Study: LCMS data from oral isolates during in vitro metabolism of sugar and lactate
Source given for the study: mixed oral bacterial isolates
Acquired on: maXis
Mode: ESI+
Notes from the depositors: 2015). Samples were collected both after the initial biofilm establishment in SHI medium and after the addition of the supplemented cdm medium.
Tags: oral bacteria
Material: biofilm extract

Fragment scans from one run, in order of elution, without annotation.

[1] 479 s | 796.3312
135.0013;0.08, 191.0676;0.08, 296.1971;0.07, 331.0765;0.09, 351.9570;0.08, 398.9415;0.06, 413.8658;0.06, 416.8672;0.06, 516.1235;0.06, 536.0662;0.07, 557.1633;0.17, 558.1440;0.08, 558.1769;0.06, 559.1934;0.06, 572.8956;0.06, 597.2330;0.07, 606.7842;0.10, 611.2781;0.06, 614.1739;0.11, 614.2166;0.10, 616.1767;1.00, 617.1788;0.61, 618.1786;0.25, 619.1589;0.06, 622.0469;0.06, 643.8715;0.12, 644.0079;0.07, 646.8444;0.08, 658.9164;0.09, 663.1326;0.06, 673.2362;0.06, 722.1057;0.06, 728.4677;0.09, 732.9274;0.06, 750.1284;0.07, 773.9102;0.07

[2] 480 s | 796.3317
192.1585;0.10, 244.9782;0.10, 273.9598;0.09, 301.1118;0.08, 365.1003;0.11, 437.1959;0.23, 460.9105;0.07, 468.1165;0.10, 488.1816;0.08, 503.9121;0.09, 539.1486;0.08, 545.9071;0.09, 553.4520;0.08, 557.1193;0.08, 557.1674;0.21, 558.8541;0.08, 561.9965;0.09, 572.8193;0.09, 576.0103;0.12, 591.1398;0.08, 595.2599;0.09, 609.2622;0.09, 614.1785;0.13, 615.1718;0.10, 616.0848;0.09, 616.1738;1.00, 617.0040;0.08, 617.1785;0.58, 618.1753;0.19, 619.0078;0.08, 635.1395;0.09, 693.0540;0.08, 720.9775;0.08, 740.3055;0.09, 752.1681;0.09, 794.1884;0.08

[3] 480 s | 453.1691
138.0592;0.14, 172.1143;0.10, 173.0776;0.44, 189.9797;0.11, 193.9974;0.11, 194.9216;0.09, 195.0022;0.14, 211.1430;0.08, 227.0196;0.09, 248.0027;0.13, 251.0774;0.13, 273.1369;0.11, 281.0444;0.09, 298.0495;0.08, 300.0391;0.11, 302.8895;0.08, 313.1687;0.08, 322.2532;0.08, 324.2355;0.09, 329.1022;0.08, 338.1023;0.09, 338.9774;0.12, 341.2441;0.12, 348.0326;0.10, 369.2685;0.08, 382.6700;0.15, 392.1179;0.14, 403.1301;0.13, 410.8911;0.08, 413.2707;0.08, 416.1929;0.08, 424.9186;0.08, 430.3882;0.11, 434.1038;0.10, 447.2384;0.10, 453.1676;1.00

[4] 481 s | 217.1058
116.9206;0.10, 128.9859;0.14, 156.9985;0.07, 163.9794;0.14, 174.1269;0.04, 186.1289;0.11, 187.1131;0.11, 194.0113;0.12, 204.0536;0.10, 215.2536;0.08, 217.1054;1.00

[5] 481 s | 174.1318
88.9551;0.08, 97.9941;0.06, 107.9639;0.07, 109.9457;0.04, 113.9655;0.06, 116.9917;0.06, 118.0676;0.11, 119.0738;0.07, 126.1269;0.03, 132.0023;0.06, 132.0840;0.05, 136.0229;0.05, 150.0080;0.07, 171.0939;0.08, 174.1305;1.00

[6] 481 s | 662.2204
260.9387;0.09, 282.1665;0.08, 301.0841;0.09, 352.0501;0.09, 386.9800;0.09, 401.0788;0.09, 419.0397;0.11, 421.9781;0.09, 437.1940;0.18, 438.2002;0.27, 441.2902;0.10, 444.1376;0.08, 473.1982;0.08, 476.9678;0.09, 489.1010;0.08, 491.0200;0.20, 538.1554;0.08, 544.1348;0.12, 558.1636;0.25, 559.1642;0.24, 560.1638;0.08, 572.7001;0.09, 580.3889;0.09, 603.1884;0.13, 604.1821;0.09, 617.1788;0.27, 618.1804;1.00, 619.1724;0.17, 619.3989;0.08, 619.7357;0.08, 648.1354;0.08, 660.2083;0.15, 660.2261;0.12, 660.3867;0.08, 660.6747;0.09, 662.2139;0.63

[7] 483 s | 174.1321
89.9434;0.07, 92.9001;0.05, 118.0670;0.18, 119.0760;0.06, 131.9274;0.06, 132.0007;0.06, 132.0874;0.08, 135.0024;0.06, 150.0159;0.05, 159.0927;0.07, 163.0150;0.07, 167.0339;0.05, 174.1304;1.00

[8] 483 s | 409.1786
112.0425;0.10, 151.0684;0.09, 163.0201;0.11, 168.0746;0.10, 169.9703;0.16, 171.9709;0.14, 172.9681;0.10, 179.9651;0.10, 184.0714;0.08, 188.0808;0.09, 193.0202;0.09, 205.0870;0.09, 212.0168;0.14, 214.0144;0.10, 224.0071;0.11, 236.0549;0.22, 238.0502;0.21, 254.0617;0.19, 256.0593;0.21, 256.2599;0.09, 264.0665;0.11, 265.0214;0.08, 283.0767;0.10, 301.0624;0.09, 304.8983;0.09, 317.1931;0.09, 340.2245;0.10, 341.2401;0.10, 346.0714;0.09, 351.4232;0.09, 353.1752;0.09, 368.1642;0.09, 373.6528;0.14, 389.1600;0.10, 392.8237;0.10, 409.1728;1.00

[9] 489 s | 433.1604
118.0467;0.10, 143.9815;0.15, 162.9540;0.09, 214.9180;0.07, 223.0698;0.08, 267.0892;0.10, 275.2956;0.09, 278.8857;0.10, 284.9885;0.07, 294.9619;0.09, 298.1836;0.15, 300.1112;0.13, 313.1758;0.10, 331.0041;0.09, 344.0123;0.10, 354.0584;0.10, 365.1270;0.08, 366.8936;0.09, 367.0309;0.07, 367.1148;0.06, 370.2176;0.10, 374.8617;0.14, 375.1816;0.10, 382.9854;0.10, 386.0919;0.15, 387.0075;0.18, 391.2160;0.14, 393.1472;0.10, 393.1985;0.06, 403.2421;0.14, 411.8761;0.11, 413.9305;0.10, 415.1380;0.10, 431.2310;0.10, 431.3302;0.09, 433.1603;1.00

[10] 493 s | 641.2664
227.1288;0.44, 258.0597;0.37, 266.0071;0.33, 279.1026;0.32, 280.9443;0.40, 296.1113;0.40, 305.9067;0.32, 309.1244;0.44, 314.0391;0.45, 322.8858;0.35, 331.2176;0.35, 332.0657;0.40, 335.1664;0.36, 337.2698;0.37, 341.2382;0.35, 354.8863;0.38, 359.1581;0.34, 402.9182;0.32, 442.9556;0.38, 446.1573;0.38, 462.1919;0.72, 475.0312;0.33, 480.9661;0.32, 485.2003;0.34, 498.1564;0.34, 526.9584;0.55, 553.1475;0.33, 555.0729;0.40, 565.1287;0.34, 573.0048;0.45, 599.0238;0.35, 622.0366;0.46, 622.9403;0.34, 638.1572;0.48, 639.2939;0.34, 641.2625;1.00

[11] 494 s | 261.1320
107.0837;0.10, 107.9640;0.08, 112.8972;0.09, 118.0661;0.07, 142.0157;0.08, 149.0959;0.08, 163.9819;0.10, 165.9809;0.10, 180.0672;0.10, 191.0235;0.08, 198.9657;0.08, 198.9854;0.06, 203.1393;0.08, 204.1389;0.05, 209.0849;0.07, 218.1158;0.10, 218.9336;0.10, 221.1566;0.08, 222.1741;0.09, 233.0898;0.08, 233.8866;0.10, 235.9975;0.06, 238.9447;0.08, 240.9702;0.08, 245.1589;0.10, 251.9864;0.09, 259.1617;0.10, 259.2845;0.06, 261.1313;1.00

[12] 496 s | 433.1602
191.0154;0.07, 222.0989;0.06, 237.1670;0.06, 241.9971;0.07, 246.0386;0.04, 270.0050;0.07, 279.8781;0.08, 286.9473;0.06, 288.1353;0.09, 290.9596;0.07, 294.8083;0.05, 311.9585;0.07, 319.1243;0.06, 325.0282;0.11, 326.8714;0.08, 327.1197;0.07, 342.2760;0.09, 343.1050;0.09, 349.1252;0.08, 350.0294;0.07, 354.0923;0.09, 355.8020;0.07, 358.9095;0.07, 371.1681;0.08, 382.0981;0.08, 383.0596;0.07, 389.8593;0.08, 391.1807;0.07, 393.1987;0.06, 405.1348;0.10, 412.0621;0.06, 414.6679;0.09, 415.6777;0.09, 420.4672;0.10, 431.2023;0.06, 433.1572;1.00
